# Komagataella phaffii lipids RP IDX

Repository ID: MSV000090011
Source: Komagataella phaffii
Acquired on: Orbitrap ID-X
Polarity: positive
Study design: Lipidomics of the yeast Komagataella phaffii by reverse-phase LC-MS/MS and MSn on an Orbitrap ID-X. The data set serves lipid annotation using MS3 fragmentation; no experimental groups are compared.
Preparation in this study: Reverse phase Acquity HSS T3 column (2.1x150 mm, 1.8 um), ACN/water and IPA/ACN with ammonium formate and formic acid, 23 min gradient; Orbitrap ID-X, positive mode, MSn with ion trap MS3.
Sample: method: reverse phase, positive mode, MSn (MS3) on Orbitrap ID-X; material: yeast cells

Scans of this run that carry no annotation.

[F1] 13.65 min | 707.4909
strong (>30%): 663.555
medium (5-30%): 216.969 277.105 345.732 359.078 370.829 439.088 495.352 551.206 552.311 607.449 608.203 663.228 664.491

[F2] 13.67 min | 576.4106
strong (>30%): 89.028 177.065 277.090 304.864 321.176 559.380
medium (5-30%): 133.124 165.105 388.650 400.225 447.180 453.339 515.590 532.424

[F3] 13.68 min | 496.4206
strong (>30%): 283.089 479.455
medium (5-30%): 88.998 105.048 121.019 133.078 175.157 177.086 221.207 234.873 271.124 283.712 298.101 375.129

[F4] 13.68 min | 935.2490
strong (>30%): 94.123 97.907 112.890 118.076 135.961 155.813 185.864 256.034 509.229

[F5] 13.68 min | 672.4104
strong (>30%): 88.980 132.952 147.165 177.028 222.968 225.084 551.396 655.558
medium (5-30%): 198.959 270.932 295.335 447.098 463.141 609.332

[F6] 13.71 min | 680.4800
strong (>30%): 495.298 551.373 607.485 663.498
weak (<5%): 608.281

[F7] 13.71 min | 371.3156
strong (>30%): 101.066 111.030 129.014 147.139
medium (5-30%): 71.063 241.120 284.999 310.988 355.022
weak (<5%): 98.900 221.023 259.175

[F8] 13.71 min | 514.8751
strong (>30%): 242.956 310.952
medium (5-30%): 91.113 106.991 175.083 176.979 226.820 241.177 252.762 362.734 375.380 468.268 479.309 497.371

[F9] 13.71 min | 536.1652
strong (>30%): 281.122 299.027 414.882 503.085 519.044
medium (5-30%): 86.934 105.076 133.107 148.996 211.037 233.133 341.036 460.247 519.780

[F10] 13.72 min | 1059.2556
strong (>30%): 148.988 221.091 239.095 475.172 536.801 610.968 670.955 759.049 833.121 847.182
medium (5-30%): 596.075 668.988 685.049 921.305

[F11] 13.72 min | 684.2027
strong (>30%): 355.024 429.147
medium (5-30%): 149.025 221.155 225.030 238.969 280.968 295.072 299.100 341.031 358.741 359.060 368.994 429.942

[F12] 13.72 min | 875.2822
strong (>30%): 98.990 104.115 209.079 332.207 561.292

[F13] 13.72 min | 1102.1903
strong (>30%): 149.122 221.092 285.116 460.869 534.957 669.055 680.617 682.901 714.775 728.884 802.973 890.941 979.133 997.083

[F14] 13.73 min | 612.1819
strong (>30%): 354.996 357.027
medium (5-30%): 221.095 223.044 238.960 281.057 286.959 301.072 314.149 356.052 373.039 417.124 549.361 576.592

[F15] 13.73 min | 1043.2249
strong (>30%): 847.155 921.144 937.200
medium (5-30%): 771.880 833.088 839.772 907.820 919.221 920.264 936.030
weak (<5%): 773.089 863.084 921.682 936.830

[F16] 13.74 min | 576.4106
strong (>30%): 559.421
medium (5-30%): 88.964 133.010 165.081 177.107 195.203 233.185 234.954 389.919 447.238 515.059 531.629 532.393 560.258

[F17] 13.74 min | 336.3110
strong (>30%): 151.017
medium (5-30%): 89.094 90.937 111.992 133.008 171.097 294.096 319.194
weak (<5%): 59.910

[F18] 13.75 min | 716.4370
strong (>30%): 88.966 105.066 133.046 147.090 173.009 177.084 224.951 373.185 491.366 533.488 642.243
medium (5-30%): 221.118 357.010 656.425

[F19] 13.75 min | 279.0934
strong (>30%): 149.058 195.119 218.931 223.053 251.055
medium (5-30%): 80.975 167.192 171.205 172.965 177.092 200.906 208.079 220.931
weak (<5%): 135.025

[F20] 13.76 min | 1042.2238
strong (>30%): 845.151 919.174 935.233
medium (5-30%): 697.160 757.020 831.175 860.973 1007.303
weak (<5%): 355.056 683.199 770.943 846.342 920.335 996.090

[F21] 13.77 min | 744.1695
strong (>30%): 148.946 221.091 298.990 355.036 415.026 419.000 429.089 489.049
medium (5-30%): 224.996 281.152 355.925 535.119 549.038 603.511

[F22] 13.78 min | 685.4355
strong (>30%): 685.445
medium (5-30%): 356.014 430.049
weak (<5%): 117.926 134.148 148.923 175.054 220.879 225.260 226.938 297.958 340.909 396.789 431.162

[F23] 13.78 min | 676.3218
strong (>30%): 355.187 371.090
medium (5-30%): 91.046 167.153 200.950 284.920 285.822 291.258 293.093 298.946 358.951 429.115 445.008 445.456

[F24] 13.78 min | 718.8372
strong (>30%): 226.969 242.791
medium (5-30%): 174.919 269.998 310.875 313.155 362.713 379.300 446.866 448.386 461.183 538.522 597.531
weak (<5%): 583.781

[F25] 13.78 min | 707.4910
strong (>30%): 299.826 495.178 551.540 607.212 608.117
medium (5-30%): 664.559

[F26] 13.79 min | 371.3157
strong (>30%): 101.099 129.073 146.997
medium (5-30%): 71.029 83.018 268.122
weak (<5%): 259.177

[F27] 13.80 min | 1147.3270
strong (>30%): 225.042 285.009 287.007 299.061 355.070 359.028 360.029 361.026
medium (5-30%): 147.109 167.055 286.010 300.061 356.070 357.068

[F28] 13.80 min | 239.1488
strong (>30%): 89.110 132.999 177.122
medium (5-30%): 68.983 70.938 102.004 105.033 109.130 151.169 154.862 163.135 179.081

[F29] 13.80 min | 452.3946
strong (>30%): 239.150
medium (5-30%): 71.005 89.016 133.139 177.144 216.958 227.116 254.993 270.803 301.316 316.687 317.249 407.457 435.487

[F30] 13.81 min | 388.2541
strong (>30%): 129.024 133.130 371.249
medium (5-30%): 89.087 101.069 111.059 147.141 164.071 177.059 221.200 241.192 283.212 365.418 372.191
